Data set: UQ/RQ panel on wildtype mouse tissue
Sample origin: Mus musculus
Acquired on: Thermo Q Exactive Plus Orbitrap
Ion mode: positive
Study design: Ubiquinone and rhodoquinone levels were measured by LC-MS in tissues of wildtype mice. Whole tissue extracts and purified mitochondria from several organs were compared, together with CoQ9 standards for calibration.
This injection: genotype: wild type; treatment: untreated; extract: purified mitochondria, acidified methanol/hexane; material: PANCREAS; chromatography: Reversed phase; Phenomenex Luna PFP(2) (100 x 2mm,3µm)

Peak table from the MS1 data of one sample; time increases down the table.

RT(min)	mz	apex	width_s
1.45	833.238	3.5e4	7
1.46	816.693	6.1e4	16
1.46	863.510	3.2e4	1
1.46	929.589	2.9e4	3
1.46	850.565	5.2e4	19
1.46	864.525	2.7e4	1
1.46	878.540	4.5e4	2
1.46	854.588	2.6e4	3
1.46	864.639	2.8e4	2
1.47	807.570	2.7e4	4
1.47	804.563	2.7e4	4
1.47	856.563	2.4e4	1
1.47	815.543	2.4e4	2
1.48	863.649	6.1e4	3
1.48	817.673	3.0e4	4
1.48	802.640	2.3e4	3
1.48	912.584	3.8e4	13
1.48	753.561	3.5e4	8
1.48	826.585	3.2e4	8
1.48	892.483	3.2e4	1
1.49	738.537	5.0e4	5
1.49	733.585	4.0e4	3
1.49	932.495	3.2e4	6
1.49	749.597	4.2e4	28
1.49	884.535	4.1e4	24
1.49	760.873	3.3e4	2
1.50	852.506	2.6e4	2
1.50	854.585	2.5e4	3
1.50	844.614	3.5e4	2
1.50	802.659	2.5e4	1
1.51	815.703	8.2e4	3
1.51	890.622	4.2e4	2
1.51	704.561	2.6e4	2
1.51	852.519	2.9e4	1
1.51	833.585	2.9e4	29
1.52	707.278	3.2e4	3
1.52	844.593	2.6e4	2
1.52	817.665	2.4e4	3
1.52	863.523	4.3e4	2
1.52	807.582	2.9e4	7
1.53	878.559	4.1e4	1
1.53	900.550	2.9e4	9
1.53	892.482	2.7e4	1
1.54	928.582	3.6e4	2
1.54	738.545	3.3e4	9
1.54	912.559	2.7e4	2
1.54	844.604	2.6e4	2
1.54	828.516	2.5e4	1
1.56	816.695	5.2e4	2
1.56	833.239	3.3e4	23
1.56	834.256	2.7e4	6
1.56	835.602	6.4e4	6
1.56	844.624	2.8e4	2
1.57	828.536	2.6e4	2
1.58	816.684	5.9e4	2
1.58	830.566	2.4e4	2
1.58	815.704	7.9e4	1
1.58	760.874	3.4e4	1
1.58	834.256	2.7e4	1
1.59	704.558	3.3e4	19
1.59	928.611	4.8e4	5
1.59	932.512	2.6e4	11
1.59	929.576	2.6e4	1
1.59	890.621	3.8e4	2
1.59	875.734	3.2e4	15
1.59	826.587	3.8e4	7
1.59	844.614	2.6e4	1
1.59	848.570	2.5e4	14
1.60	748.592	8.2e4	1
1.60	878.547	4.4e4	2
1.60	820.583	3.6e4	3
1.60	856.583	2.9e4	1
1.60	716.539	2.4e4	2
1.60	816.695	5.2e4	1
1.61	788.857	3.1e4	4
1.61	852.504	3.2e4	2
1.61	886.561	3.2e4	1
1.61	830.568	2.6e4	1
1.62	903.564	3.4e4	2
1.62	733.579	3.1e4	7
1.62	834.254	2.6e4	4
1.62	822.552	2.4e4	3
1.62	864.546	3.2e4	4
1.63	836.282	2.7e4	5
1.63	835.627	6.8e4	2
1.63	809.614	4.8e4	11
1.63	927.523	2.5e4	6
1.63	656.564	2.4e4	28
1.64	928.581	4.2e4	2
1.64	882.487	2.5e4	1
1.64	854.587	3.0e4	4
1.65	856.583	2.9e4	1
1.65	846.550	2.3e4	1
1.65	797.575	2.9e4	9
1.65	816.692	5.5e4	4
1.66	835.518	2.8e4	2
1.66	830.558	2.6e4	8
1.66	892.481	3.5e4	1
1.66	817.667	2.5e4	6
1.66	802.639	2.5e4	10
1.66	851.558	2.4e4	2
1.67	880.599	2.6e4	2
1.67	861.521	4.8e4	4
1.68	809.625	3.8e4	2
1.68	788.857	2.7e4	2
1.68	932.508	2.7e4	4
1.69	820.584	3.2e4	5
1.69	816.567	5.1e4	13
1.69	878.534	4.6e4	5
1.69	760.874	3.0e4	3
1.69	822.551	2.7e4	5
1.69	797.581	2.5e4	3
1.69	879.525	2.3e4	4
1.69	830.569	3.4e4	5
1.69	797.568	2.4e4	3
1.70	835.519	2.7e4	1
1.70	851.567	2.7e4	4
1.70	928.609	4.9e4	4
1.70	620.437	3.0e4	52
1.70	692.524	2.9e4	4
1.70	854.569	2.6e4	7
1.70	929.600	3.1e4	5
1.70	691.531	5.0e4	2
1.70	861.512	3.9e4	1
1.70	828.511	3.8e4	1
1.71	880.510	4.9e4	3
1.71	928.581	4.8e4	3
1.71	856.570	2.9e4	3
1.72	815.703	8.0e4	3
1.72	848.556	2.3e4	2
1.72	807.582	3.6e4	7
1.72	848.575	2.5e4	2
1.73	850.555	4.7e4	2
1.73	820.599	3.1e4	1
1.73	901.542	2.3e4	3
1.73	894.452	3.7e4	9
1.73	882.486	2.5e4	1
1.74	863.545	5.7e4	16
1.74	892.452	4.1e4	4
1.74	828.520	4.2e4	1
1.74	886.546	3.7e4	5
1.74	738.551	2.6e4	8
1.74	688.535	2.5e4	1
1.74	893.450	5.0e4	15
1.74	856.601	3.0e4	2
1.75	926.530	5.4e4	3
1.75	944.479	3.7e4	11
1.75	892.480	3.8e4	2
1.75	912.583	3.8e4	18
1.75	943.487	3.4e4	15
1.75	716.533	2.7e4	25
1.75	856.567	2.7e4	2
1.75	861.517	5.2e4	9
1.76	875.488	7.3e4	61
1.76	880.510	4.4e4	4
1.76	749.612	4.1e4	1
1.76	901.535	2.8e4	3
1.76	848.553	2.7e4	1
1.76	816.566	3.8e4	2
1.76	601.202	3.6e4	5
1.76	864.536	3.6e4	9
1.76	903.592	3.4e4	3
1.76	882.488	3.3e4	1
1.76	833.594	2.7e4	1
1.76	945.474	2.6e4	7
1.76	820.596	2.7e4	1
1.77	834.255	3.0e4	5
1.77	927.524	2.9e4	7
1.77	797.571	2.8e4	3
1.77	862.529	7.9e4	30
1.77	897.491	2.3e4	13
1.77	878.539	4.2e4	1
1.77	802.656	2.4e4	1
1.78	754.554	2.7e4	13
1.78	875.734	3.5e4	17
1.78	830.573	3.0e4	1
1.78	844.529	4.8e4	4
1.78	931.518	3.2e4	1
1.78	829.527	2.5e4	6
1.78	856.590	3.3e4	5
1.79	852.502	4.3e4	13
1.79	873.575	4.2e4	14
1.79	797.582	3.1e4	1
1.79	789.920	2.4e4	4
1.79	772.513	2.4e4	2
1.79	762.887	2.3e4	1
1.79	833.584	3.7e4	4
1.79	826.592	3.6e4	4
1.79	865.539	2.7e4	4
1.79	809.607	6.6e4	5
1.79	788.857	3.8e4	9
1.79	601.512	2.4e4	8
1.80	828.505	4.5e4	6
1.80	760.874	3.6e4	10
1.80	820.596	3.1e4	3
1.80	845.542	2.8e4	1
1.80	891.469	4.2e4	84
1.80	878.560	4.8e4	5
1.80	846.550	3.4e4	6
1.80	943.494	2.7e4	2
1.80	851.564	2.6e4	4
1.80	835.626	7.6e4	3
1.80	816.684	6.9e4	13
1.80	854.587	2.9e4	2
1.81	749.612	5.2e4	1
1.81	892.482	3.7e4	3
1.81	704.559	2.7e4	3
1.81	797.573	3.2e4	5
1.81	926.522	5.2e4	4
1.81	773.620	2.4e4	4
1.82	863.547	5.1e4	2
1.82	703.542	2.7e4	5
1.82	864.535	3.7e4	5
1.82	912.554	2.9e4	1
1.82	929.596	2.7e4	1
1.82	815.678	8.0e4	1
1.82	749.595	4.3e4	4
1.82	903.563	3.1e4	2
1.82	830.558	2.8e4	2
1.83	932.494	2.8e4	3
1.83	809.613	5.1e4	3
1.83	820.583	3.2e4	2
1.83	854.568	2.5e4	2
1.83	863.534	4.1e4	1
1.83	943.485	3.0e4	6
1.83	882.492	2.7e4	1
1.83	799.535	2.5e4	2
1.84	853.515	2.4e4	4
1.84	817.660	3.4e4	4
1.84	802.654	2.5e4	2
1.84	927.524	2.4e4	8
1.84	848.573	2.4e4	2
1.84	816.564	3.6e4	1
1.84	600.507	6.8e4	7
1.84	903.570	3.4e4	1
1.84	836.282	2.9e4	9
1.84	703.547	2.9e4	1
1.85	863.542	5.3e4	5
1.85	892.451	3.6e4	1
1.85	834.254	2.5e4	2
1.85	926.520	4.4e4	49
1.85	903.591	3.3e4	4
1.86	957.517	3.1e4	2
1.86	739.614	3.8e4	2
1.87	738.611	8.4e4	3
1.87	931.512	4.1e4	14
1.87	704.559	3.5e4	6
1.87	884.525	3.1e4	1
1.87	742.552	7.3e4	4
1.87	903.564	2.9e4	3
1.87	799.544	2.7e4	4
1.87	681.489	2.4e4	5
1.87	766.645	4.4e4	2
1.87	601.520	2.4e4	1
1.88	835.627	5.6e4	2
1.88	912.584	3.9e4	3
1.88	882.490	2.8e4	1
1.88	880.483	4.3e4	1
1.88	834.257	3.1e4	4
1.88	878.564	4.3e4	2
1.89	880.511	5.6e4	4
1.89	863.551	5.3e4	5
1.89	929.598	2.8e4	3
1.89	852.500	2.6e4	1
1.89	875.742	3.0e4	1
1.90	861.517	4.7e4	5
1.90	929.577	2.8e4	4
1.90	749.593	4.3e4	1
1.91	830.557	2.6e4	4
1.91	659.483	2.4e4	3
1.92	878.570	4.5e4	1
1.93	749.612	4.5e4	1
1.93	828.523	3.7e4	3
1.93	943.494	2.6e4	1
1.93	854.586	3.4e4	3
1.93	932.509	2.7e4	3
1.94	886.547	4.3e4	19
1.94	890.620	3.6e4	2
1.94	831.558	3.1e4	5
1.94	882.492	2.7e4	3
1.94	892.460	3.6e4	1
1.94	912.553	3.4e4	1
1.94	797.574	3.3e4	3
1.94	903.591	3.6e4	1
1.94	901.545	2.7e4	9
1.94	738.582	2.3e4	1
1.95	804.558	3.7e4	5
1.95	912.579	3.3e4	2
1.95	929.579	2.9e4	7
1.95	878.578	6.2e4	7
1.95	922.723	5.9e4	6
1.95	820.592	3.2e4	6
1.95	946.580	3.1e4	1
1.95	885.551	5.8e4	11
1.95	830.568	4.0e4	6
1.95	918.543	2.7e4	8
1.96	828.541	4.5e4	1
1.96	861.500	4.3e4	1
1.96	802.644	3.0e4	15
1.96	893.472	2.6e4	3
1.96	903.563	3.7e4	4
1.96	861.519	4.2e4	2
1.96	923.725	3.5e4	5
1.96	893.456	3.1e4	1
1.96	749.610	7.2e4	4
1.96	863.537	5.6e4	1
1.96	802.538	5.3e4	5
1.96	912.551	4.1e4	2
1.96	851.560	3.6e4	10
1.96	734.296	2.5e4	1
1.97	797.578	4.2e4	5
1.97	763.709	2.9e4	3
1.97	894.473	2.4e4	19
1.97	740.527	4.4e4	6
1.97	797.587	4.3e4	5
1.97	704.553	3.4e4	5
1.97	864.639	2.9e4	2
1.97	762.888	3.4e4	4
1.97	820.587	3.0e4	1
1.97	773.619	2.7e4	9
1.97	933.531	2.7e4	9
1.97	854.567	2.6e4	2
1.97	760.873	5.5e4	8
1.97	856.596	5.5e4	12
1.97	800.538	4.3e4	3
1.97	751.539	4.0e4	1
1.97	772.517	3.1e4	4
1.97	635.476	2.7e4	2
1.97	738.580	2.5e4	1
1.97	700.529	2.4e4	9
1.98	788.856	5.4e4	5
1.98	754.557	3.4e4	8
1.98	846.557	2.9e4	2
1.98	827.578	4.6e4	5
1.98	857.576	3.0e4	4
1.98	637.470	2.4e4	4
1.98	957.523	3.4e4	19
1.98	733.578	2.8e4	8
1.98	907.621	6.5e4	52
1.98	772.613	5.1e4	17
1.98	912.582	4.3e4	11
1.98	873.573	4.1e4	3
1.98	804.547	3.7e4	2
1.98	801.553	2.9e4	4
1.98	864.546	2.8e4	4
1.99	852.523	3.0e4	1
1.99	863.528	5.0e4	1
1.99	864.634	2.4e4	1
2.00	828.543	4.4e4	1
2.00	831.563	2.9e4	1
2.00	848.561	2.8e4	4
2.00	725.521	2.5e4	1
2.01	861.503	3.9e4	1
2.01	804.558	3.1e4	6
2.01	927.521	2.3e4	6
2.01	880.510	5.5e4	3
2.01	928.580	4.9e4	21
2.01	820.602	3.7e4	3
2.01	893.449	3.4e4	9
2.01	708.496	2.7e4	19
2.01	903.592	3.9e4	3
2.02	822.544	3.2e4	11
2.02	890.621	3.2e4	2
2.02	854.587	2.4e4	1
2.02	830.555	2.4e4	1
2.02	802.513	2.4e4	1
2.03	852.527	2.5e4	2
2.04	700.547	3.2e4	3
2.04	820.587	2.8e4	3
2.04	892.455	3.2e4	3
2.04	932.512	2.6e4	3
2.04	854.568	2.4e4	6
2.05	892.482	3.4e4	3
2.05	797.588	2.9e4	2
2.05	834.255	3.0e4	2
2.06	864.532	3.0e4	3
2.06	848.554	2.5e4	2
2.06	762.887	2.4e4	1
2.06	749.612	4.4e4	1
2.07	864.550	3.0e4	1
2.07	760.873	3.3e4	3
2.07	854.588	2.5e4	2
2.08	814.542	6.8e4	6
2.08	700.532	2.5e4	6
2.08	880.509	5.1e4	1
2.08	833.240	3.5e4	45
2.08	894.452	2.3e4	1
2.08	844.603	2.3e4	2
2.09	928.608	4.5e4	2
2.09	880.483	5.6e4	1
2.09	861.514	5.0e4	10
2.10	932.485	2.5e4	1
2.10	851.568	2.6e4	3
2.11	834.255	2.9e4	3
2.11	890.590	3.9e4	8
2.11	864.538	3.0e4	3
2.11	820.598	3.9e4	4
2.12	656.544	2.9e4	1
2.12	716.533	2.8e4	13
2.12	873.564	2.6e4	2
